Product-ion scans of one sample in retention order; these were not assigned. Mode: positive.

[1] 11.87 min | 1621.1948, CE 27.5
146.9821 100;
184.0735 46;
625.5182 64;
626.5211 38;
651.5336 86;
652.5405 63;
749.5157 25;
750.5175 22;
775.5264 37;
835.6030 22

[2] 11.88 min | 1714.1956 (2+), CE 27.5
629.5657 13;
651.5323 63;
675.5380 32;
775.5281 52;
800.5234 13;
834.4487 17;
834.5984 100;
835.6047 14;
858.6129 18;
859.6048 17

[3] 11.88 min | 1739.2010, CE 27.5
146.9817 46;
651.5332 75;
652.5401 35;
675.5372 100;
676.5392 41;
775.5259 37;
776.5302 22;
834.6033 51;
835.6118 27;
858.5987 30

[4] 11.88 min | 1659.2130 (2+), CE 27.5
651.5345 98;
675.5336 100;
676.5450 51;
775.5314 50;
799.5305 56;
800.5397 45;
834.6025 67;
835.6113 56;
858.6125 46;
859.6140 31

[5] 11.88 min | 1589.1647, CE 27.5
119.1099 2;
134.5006 2;
146.9828 5;
165.3463 3;
184.0738 100;
185.0766 4;
189.1838 3;
212.6557 3;
263.1096 3;
568.9457 4

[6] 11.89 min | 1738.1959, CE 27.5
146.9817 65;
629.5632 21;
651.5381 58;
675.5338 100;
775.5291 36;
799.5320 48;
834.6004 36;
858.6005 51;
1279.9393 25;
1329.1639 24

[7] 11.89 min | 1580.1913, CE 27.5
146.9815 34;
184.0735 100;
651.5389 43;
676.5504 21;
709.5213 39;
768.5861 28;
968.5009 16;
997.0458 17;
1085.0319 16

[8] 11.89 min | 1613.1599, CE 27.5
146.9819 7;
184.0737 100;
185.0759 4;
202.7017 3;
219.2036 3;
537.6652 4;
651.5365 7;
652.5352 6;
1213.6055 5;
1229.9635 6

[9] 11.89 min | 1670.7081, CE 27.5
146.9822 38;
629.5529 11;
651.5341 75;
653.5478 12;
675.5338 100;
676.5348 14;
775.5267 30;
799.5270 44;
834.5972 25;
858.6011 21

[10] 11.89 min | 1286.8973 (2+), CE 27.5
651.5385 100;
652.5388 37;
675.5371 64;
676.5474 33;
775.5317 59;
776.5272 27;
799.5316 45;
834.5994 93;
835.6125 32;
858.6019 72

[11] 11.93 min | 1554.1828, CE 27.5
146.9820 59;
321.9908 27;
537.5245 27;
651.5350 100;
683.5007 86;
709.5206 58;
775.5330 42;
834.6063 34;
1108.7393 35;
1506.2406 39

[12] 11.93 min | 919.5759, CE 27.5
86.0966 34;
91.9533 97;
146.9824 92;
173.0539 13;
176.9198 13;
344.1948 15;
463.3220 14;
463.8007 14;
651.5353 100;
775.5232 34

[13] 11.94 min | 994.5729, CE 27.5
86.0969 39;
91.9491 32;
91.9548 36;
146.9828 45;
215.2000 18;
479.1895 23;
675.5331 100;
799.5242 44;
858.5891 40;
905.1347 19

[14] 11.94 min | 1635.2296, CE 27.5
146.9819 25;
184.0738 100;
221.3053 9;
354.0353 9;
371.6365 11;
628.1092 11;
647.5854 12;
651.5366 21;
652.5395 16;
823.6020 13

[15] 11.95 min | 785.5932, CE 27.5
86.0967 4;
91.9483 4;
91.9546 5;
162.9562 3;
184.0739 100;
185.0776 11

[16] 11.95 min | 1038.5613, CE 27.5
86.0968 28;
91.9482 36;
91.9542 41;
146.9830 72;
267.0950 18;
608.3425 19;
629.5521 26;
651.5344 100;
775.5254 54;
834.6046 75

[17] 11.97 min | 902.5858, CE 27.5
86.0967 34;
91.9531 4;
146.9822 79;
341.3054 3;
491.2531 4;
629.5524 18;
651.5343 100;
775.5258 32;
834.6011 25

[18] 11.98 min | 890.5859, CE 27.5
86.0966 30;
91.9541 22;
146.9822 100;
399.0157 9;
434.8889 9;
464.9913 9;
617.5487 18;
639.5308 70;
763.5230 36;
822.5980 15

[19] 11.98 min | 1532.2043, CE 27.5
184.0739 100;
232.7867 4;
258.4361 5;
578.1296 5;
599.9760 5

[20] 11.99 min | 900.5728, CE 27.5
86.0966 33;
91.9499 65;
133.9639 15;
146.9827 39;
283.9967 15;
290.8148 17;
318.9268 16;
488.8821 17;
649.5223 100;
773.5100 36

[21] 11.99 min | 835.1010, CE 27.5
86.0967 36;
91.9493 4;
146.9822 100;
184.0742 8;
341.3075 5;
491.2535 4;
629.5538 13;
651.5344 59;
652.5398 11;
775.5278 10

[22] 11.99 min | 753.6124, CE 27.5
86.0968 4;
91.9496 10;
184.0740 100;
231.7646 3;
360.9527 4;
444.2285 3;
462.7462 3;
532.8054 3;
628.1234 3;
681.9102 3

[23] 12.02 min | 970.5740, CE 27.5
86.0968 15;
91.9504 25;
104.9882 6;
146.9821 56;
190.0010 6;
481.3816 8;
629.5488 16;
651.5352 100;
775.5250 41;
834.5908 25

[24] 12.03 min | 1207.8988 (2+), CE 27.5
397.2785 29;
651.5363 100;
652.5377 45;
709.5168 54;
775.5172 68;
834.6063 54;
835.6003 36;
1013.5797 41;
1480.7700 48;
1481.1229 40

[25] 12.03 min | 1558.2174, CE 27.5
146.9819 6;
154.5216 3;
184.0739 100;
185.5111 4;
206.5234 3;
241.8488 5;
497.4625 5;
547.3858 6;
640.9298 6;
950.4531 7

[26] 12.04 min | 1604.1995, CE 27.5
146.9819 72;
153.3068 43;
184.0733 44;
469.3391 49;
556.2903 49;
672.8451 53;
675.5412 81;
709.5087 100;
799.5318 61;
1077.1501 54

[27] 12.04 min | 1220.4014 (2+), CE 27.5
196.7992 58;
250.6852 72;
262.1376 57;
273.7372 62;
651.6923 100;
674.7761 92;
709.5113 88;
789.3249 96;
834.6116 83;
840.2219 85

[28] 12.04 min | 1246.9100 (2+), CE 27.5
350.0132 42;
371.8867 46;
592.2411 44;
648.3275 49;
651.5319 88;
656.6235 49;
663.5323 70;
775.5222 78;
834.5991 100;
1780.2402 47

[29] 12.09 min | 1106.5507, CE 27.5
86.0969 42;
91.9523 87;
122.0335 25;
146.9822 56;
258.2513 24;
395.6921 30;
609.5367 28;
651.5311 100;
775.5175 87;
834.5988 68

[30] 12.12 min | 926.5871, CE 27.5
75.0588 6;
86.0966 25;
91.9507 24;
146.9823 48;
389.8846 5;
653.5500 11;
675.5352 100;
799.5287 39;
858.5937 13;
910.9984 6

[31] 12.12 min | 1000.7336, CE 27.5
91.9525 39;
123.9246 9;
135.9743 8;
184.0739 100;
325.1543 8;
414.9983 9;
500.4233 9;
836.9907 9

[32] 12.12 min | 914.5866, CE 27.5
86.0968 29;
91.9500 18;
146.9822 46;
184.0749 7;
641.5481 6;
648.2947 5;
663.5333 100;
670.6700 5;
787.5276 32;
846.5908 14

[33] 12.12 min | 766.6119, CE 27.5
61.9093 2;
71.0859 3;
86.0968 8;
91.9491 18;
91.9556 7;
146.9823 6;
184.0739 100;
442.1577 3;
460.4566 3

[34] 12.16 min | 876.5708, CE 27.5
86.0967 44;
91.9526 16;
146.9823 100;
184.0730 6;
188.0088 6;
421.6773 5;
603.5385 27;
625.5192 80;
749.5100 41;
808.5895 38

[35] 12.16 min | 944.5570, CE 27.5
86.0967 44;
91.9486 70;
91.9546 44;
134.0076 25;
146.9823 100;
603.5314 53;
625.5165 77;
676.5311 33;
750.1287 29;
808.5891 32

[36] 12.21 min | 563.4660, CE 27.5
54.8913 17;
57.0703 21;
57.9512 17;
61.9938 19;
91.9489 25;
91.9536 41;
92.0424 22;
179.1550 24;
466.3229 23;
563.4648 100

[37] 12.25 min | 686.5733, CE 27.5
68.0325 35;
74.9287 37;
91.9483 48;
91.9533 100;
337.2774 40;
507.7602 47;
622.3845 46

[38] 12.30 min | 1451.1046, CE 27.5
126.9235 21;
146.9822 100;
154.0144 24;
172.8508 23;
359.4031 27;
625.5146 62;
676.4392 25;
749.5068 40;
823.6418 35;
1045.9869 26

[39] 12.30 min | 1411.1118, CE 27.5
146.9826 31;
231.8796 21;
352.1209 21;
389.2662 21;
544.9537 22;
704.4388 28;
709.5141 100;
768.5853 27;
1298.6725 24;
1308.2665 23

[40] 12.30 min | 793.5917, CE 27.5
86.0968 29;
91.9503 51;
91.9556 16;
146.9824 100;
184.0741 35;
211.9572 14;
308.3045 16;
553.1116 16;
610.5347 25;
734.5156 41

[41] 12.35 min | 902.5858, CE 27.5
86.0968 35;
91.9532 47;
140.8142 13;
146.9824 74;
177.8429 15;
514.3169 14;
629.5459 22;
651.5326 100;
775.5110 29;
834.5966 34

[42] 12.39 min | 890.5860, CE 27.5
71.0587 5;
86.0967 34;
91.9536 8;
146.9822 98;
184.0739 31;
465.2414 3;
617.5546 24;
639.5345 100;
763.5295 46;
822.6011 33

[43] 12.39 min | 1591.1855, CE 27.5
124.9999 6;
184.0739 100;
269.6660 4;
273.2098 4;
397.2878 5;
398.4659 4;
422.9283 5;
447.1833 4;
488.1601 5;
1197.7878 5

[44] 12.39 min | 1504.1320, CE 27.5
146.9823 83;
186.0776 34;
204.0872 22;
361.2740 52;
677.5508 70;
678.5536 87;
767.2017 20;
801.5346 21;
802.5453 25;
1197.7892 100

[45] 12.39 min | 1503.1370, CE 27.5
126.0556 23;
138.0552 22;
146.9820 49;
186.0765 44;
204.0875 100;
205.0901 26;
264.2688 42;
265.2729 36;
677.5505 93;
801.5393 25

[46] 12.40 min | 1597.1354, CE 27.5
146.9827 47;
184.0737 100;
617.5578 13;
639.5367 41;
640.5389 33;
740.8040 13;
763.5311 17;
764.5305 12;
823.6075 16;
1484.0841 13

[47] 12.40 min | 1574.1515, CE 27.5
146.9821 49;
184.0745 58;
555.3961 16;
617.5569 48;
639.5316 100;
763.5299 42;
784.1664 18;
822.6021 53;
1195.7062 18;
1233.3596 19

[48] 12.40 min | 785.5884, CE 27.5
86.0967 6;
91.9473 5;
91.9529 10;
146.9823 10;
184.0739 100;
185.0778 10;
383.2565 3;
516.2135 3;
524.5321 3;
580.5376 3

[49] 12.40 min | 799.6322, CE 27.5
86.0967 5;
91.9525 6;
184.0740 100;
185.0776 25;
186.0784 14

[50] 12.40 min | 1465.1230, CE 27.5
146.9821 81;
186.0773 15;
204.0878 22;
264.2693 54;
568.7646 14;
617.5507 32;
639.5337 100;
763.5216 51;
822.5963 40;
1200.3773 14

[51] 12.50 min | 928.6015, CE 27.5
86.0967 32;
91.9506 10;
146.9822 73;
351.6809 3;
517.2712 3;
655.5684 19;
677.5497 100;
677.7258 3;
801.5454 39;
860.6194 22

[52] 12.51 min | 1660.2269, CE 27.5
146.9816 100;
236.0809 29;
308.0839 30;
639.5347 72;
667.5675 36;
677.5518 91;
678.5521 39;
745.7667 29;
790.5427 37;
949.0084 30

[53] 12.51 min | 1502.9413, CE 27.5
126.0560 20;
138.0557 30;
186.0779 43;
196.7645 17;
204.0879 100;
205.0909 38;
264.2709 66;
265.2738 53;
806.1108 19;
1480.5070 20

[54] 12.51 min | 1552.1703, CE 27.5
169.7336 4;
184.0738 100;
287.9725 6;
292.7267 7;
316.3600 7;
316.9189 7;
432.5787 6;
682.9041 8;
705.5585 9;
1165.6940 8

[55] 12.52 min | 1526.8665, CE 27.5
129.9137 11;
140.7266 11;
182.9174 10;
352.0616 13;
451.4927 12;
904.5893 12;
1197.7997 100

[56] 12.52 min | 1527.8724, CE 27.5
119.5478 14;
133.1999 17;
146.9820 22;
204.1344 15;
224.4306 15;
352.0622 27;
375.4812 16;
1197.7734 45;
1198.5459 19;
1198.8003 100

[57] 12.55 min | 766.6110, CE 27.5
86.0967 4;
184.0740 100

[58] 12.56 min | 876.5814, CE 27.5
86.0967 79;
91.9485 27;
91.9544 19;
146.9823 100;
162.9563 49;
184.0748 20;
603.5316 26;
625.5130 89;
749.5211 28;
808.5907 20

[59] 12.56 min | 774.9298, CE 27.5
91.9489 9;
120.9671 11;
164.0087 13;
184.0738 100;
185.0769 13;
186.0788 6;
307.3008 6;
352.0646 9;
633.5239 7;
731.5027 7

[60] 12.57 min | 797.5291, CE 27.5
86.0966 4;
184.0739 100;
185.0774 13

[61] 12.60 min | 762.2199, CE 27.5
86.0967 3;
184.0740 100;
299.0625 2;
301.0603 3

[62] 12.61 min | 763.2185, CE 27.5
86.0967 4;
184.0741 100;
185.0775 6

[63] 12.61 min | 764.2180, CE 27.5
86.0967 4;
184.0740 100;
185.0775 16;
186.0785 2

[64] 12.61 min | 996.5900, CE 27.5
86.0969 28;
91.9533 100;
108.0689 23;
146.9825 78;
203.7843 23;
267.9944 22;
383.4230 28;
677.5458 91;
950.8428 23

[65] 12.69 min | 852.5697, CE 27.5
86.0967 27;
91.9529 7;
146.9822 100;
184.0740 15;
188.0099 2;
441.2405 3;
579.5363 26;
601.5187 52;
725.5110 35;
784.5853 28

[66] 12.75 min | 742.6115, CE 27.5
86.0969 5;
91.9505 10;
93.0192 3;
129.9202 3;
146.9830 3;
184.0739 100

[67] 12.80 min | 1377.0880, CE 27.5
146.9822 100;
284.7327 7;
373.4501 7;
421.8223 6;
579.5396 36;
601.5182 67;
627.5343 8;
725.5120 50;
784.5850 40;
1331.2817 6

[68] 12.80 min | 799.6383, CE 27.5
86.0966 4;
91.9478 3;
91.9542 6;
184.0739 100;
185.0775 15;
186.0779 2

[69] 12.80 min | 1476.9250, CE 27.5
144.0656 21;
186.0769 52;
204.0878 100;
205.0905 32;
264.2689 47;
265.2728 25;
627.5334 26;
666.6813 20;
884.9728 22;
923.7858 21

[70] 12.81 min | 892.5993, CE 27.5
86.0967 37;
91.9533 77;
146.9825 100;
184.0742 59;
605.5494 15;
610.8130 12;
627.5366 82;
630.6221 15;
751.5249 23;
810.5921 30

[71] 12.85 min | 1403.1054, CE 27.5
97.1016 3;
146.9822 100;
579.5337 14;
601.5186 29;
605.5520 19;
627.5340 56;
725.5139 17;
751.5281 23;
784.5862 13;
810.6024 26

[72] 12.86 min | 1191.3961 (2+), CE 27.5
579.5350 25;
601.5211 36;
605.5508 30;
627.5353 100;
628.5350 31;
725.5097 41;
751.5265 79;
784.5872 46;
810.5994 82;
811.6037 28

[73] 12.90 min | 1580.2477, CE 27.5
124.9997 3;
146.9815 6;
184.0739 100;
185.0776 20;
186.0781 10;
627.5367 5;
628.5384 3;
650.5833 2;
751.5317 4;
810.6036 3

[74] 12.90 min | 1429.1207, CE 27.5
146.9822 100;
147.9863 3;
605.5529 20;
606.5552 17;
627.5344 56;
628.5372 47;
751.5273 30;
752.5295 24;
810.6010 21;
811.6036 22

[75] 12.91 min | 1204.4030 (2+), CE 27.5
198.0896 4;
467.2533 4;
605.5527 32;
606.5568 9;
627.5342 100;
628.5374 31;
751.5274 73;
752.5308 25;
810.6006 92;
811.6047 33

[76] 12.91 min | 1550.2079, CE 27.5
124.9996 2;
184.0738 100;
788.6199 2

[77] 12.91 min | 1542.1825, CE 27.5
125.0001 4;
184.0739 100;
788.6122 3

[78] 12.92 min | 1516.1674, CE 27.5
124.9999 5;
184.0738 100;
185.0775 6;
298.2498 2;
527.1866 2;
885.5248 2

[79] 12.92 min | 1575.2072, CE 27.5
125.0000 3;
146.9819 5;
184.0739 100;
185.0766 3;
198.0892 3;
627.5341 4;
628.5416 3;
788.6168 4;
811.5980 2

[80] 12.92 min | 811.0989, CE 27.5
86.0966 32;
95.0860 4;
97.1015 3;
146.9822 100;
184.0739 67;
467.2536 3;
605.5527 16;
627.5345 34;
628.5345 4;
751.5250 11

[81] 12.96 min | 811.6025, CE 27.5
86.0966 7;
146.9821 10;
184.0739 100;
628.5375 3

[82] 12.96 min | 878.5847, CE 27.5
86.0966 31;
91.9489 5;
91.9552 2;
95.0862 3;
146.9821 100;
467.2534 3;
605.5519 30;
627.5338 67;
751.5270 34;
810.6003 28

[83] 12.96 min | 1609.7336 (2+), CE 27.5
605.5504 17;
627.5341 68;
628.5351 14;
650.5866 52;
751.5279 57;
752.5377 14;
774.5792 56;
810.6006 100;
811.6053 22;
833.6518 31

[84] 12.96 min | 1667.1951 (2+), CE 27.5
605.5472 12;
606.5569 8;
627.5342 48;
628.5381 29;
751.5264 58;
752.5291 32;
810.6007 100;
811.6045 66;
1598.1907 6;
1599.2120 9

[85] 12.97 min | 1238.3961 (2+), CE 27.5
467.2570 5;
605.5525 24;
606.5558 6;
627.4296 3;
627.5328 73;
628.5387 19;
751.5266 64;
752.5319 19;
810.5999 100;
811.6016 33

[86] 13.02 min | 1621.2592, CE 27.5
146.9821 25;
198.0887 5;
605.5484 11;
627.5364 29;
650.5872 100;
651.5955 3;
751.5258 17;
774.5782 57;
810.5995 21;
833.6514 24

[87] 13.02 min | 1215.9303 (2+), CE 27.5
605.5533 21;
627.5329 68;
650.5870 100;
651.5902 29;
751.5278 48;
774.5783 66;
775.5836 29;
810.6000 77;
811.6043 21;
833.6561 29

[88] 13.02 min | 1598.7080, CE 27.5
146.9822 62;
184.0737 12;
198.0896 7;
605.5521 36;
627.5339 100;
628.5382 9;
751.5269 58;
752.5285 6;
810.6000 59;
811.6012 6

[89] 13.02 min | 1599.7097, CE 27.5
146.9821 79;
184.0738 100;
605.5520 29;
606.5555 23;
627.5341 75;
628.5374 61;
751.5272 45;
752.5303 38;
810.6000 45;
811.6038 46

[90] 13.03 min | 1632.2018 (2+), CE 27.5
605.5551 19;
627.5350 66;
628.5376 10;
650.5920 8;
751.5258 62;
752.5352 16;
810.5991 100;
811.6120 23;
2523.3054 8;
2930.8899 10

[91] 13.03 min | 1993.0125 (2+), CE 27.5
605.5508 14;
627.5341 54;
628.5382 17;
751.5275 57;
752.5306 21;
810.6019 100;
811.6004 28;
1599.1956 7;
2185.1904 7;
2493.8640 7

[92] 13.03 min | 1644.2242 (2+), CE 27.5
605.5524 16;
627.5346 55;
628.5342 17;
650.5863 71;
751.5245 45;
752.5325 19;
774.5815 65;
810.6009 100;
811.6036 22;
833.6563 51

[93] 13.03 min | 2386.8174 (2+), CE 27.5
605.5516 15;
627.5330 57;
650.5896 14;
751.5279 47;
810.6002 100;
811.5993 24;
1598.1913 20;
1982.8568 13;
3894.9766 18;
3939.3157 16

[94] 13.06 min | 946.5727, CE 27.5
86.0967 29;
91.9521 19;
146.9821 100;
357.9554 4;
580.0304 5;
605.5506 27;
627.5339 83;
751.5272 48;
810.5984 41;
901.5142 5

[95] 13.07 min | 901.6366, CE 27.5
83.8862 3;
86.0646 3;
86.0966 18;
89.9730 3;
91.9527 15;
146.9827 10;
208.8679 2;
650.5871 100;
774.5790 46;
833.6467 11

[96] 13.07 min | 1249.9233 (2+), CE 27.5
627.5331 72;
650.5886 87;
651.5905 24;
751.5294 56;
752.5312 24;
774.5781 82;
775.5870 26;
810.6011 100;
811.6054 39;
833.6516 39

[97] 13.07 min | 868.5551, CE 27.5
86.0969 31;
91.9522 25;
146.9820 100;
184.0743 12;
459.9080 6;
605.5515 25;
627.5350 69;
745.7130 7;
751.5233 38;
810.5969 40

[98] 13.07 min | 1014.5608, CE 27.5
86.0966 40;
90.0668 9;
91.9523 39;
146.9822 96;
180.0844 10;
205.7819 9;
605.5502 27;
627.5353 100;
751.5248 82;
810.5995 99

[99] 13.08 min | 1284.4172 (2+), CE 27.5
627.5346 73;
628.5498 25;
650.5877 61;
651.5908 28;
751.5272 75;
774.5813 68;
775.5842 30;
810.6036 100;
811.6047 33;
833.6525 48

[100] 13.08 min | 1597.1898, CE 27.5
146.9816 100;
184.0735 49;
627.5352 82;
628.5383 33;
650.5892 44;
751.5250 57;
779.5787 30;
810.6016 62;
811.6034 33;
1223.1554 31

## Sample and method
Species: Mus musculus
Acquired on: Thermo Q Exactive Orbitrap
Study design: Mice on different diets (control, high-fat diet, linoleic acid-enriched diet) were treated with dimethyl fumarate or vehicle in an EAE model of multiple sclerosis. Plasma lipidomics tests how diet changes the response to dimethyl fumarate.
This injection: treatment: vehicle; medium: high-fat diet; material: blood plasma; chromatography: Reversed phase; Thermo Acclaim C30 (150 x 2.1mm,3um); diet: HFD
Project: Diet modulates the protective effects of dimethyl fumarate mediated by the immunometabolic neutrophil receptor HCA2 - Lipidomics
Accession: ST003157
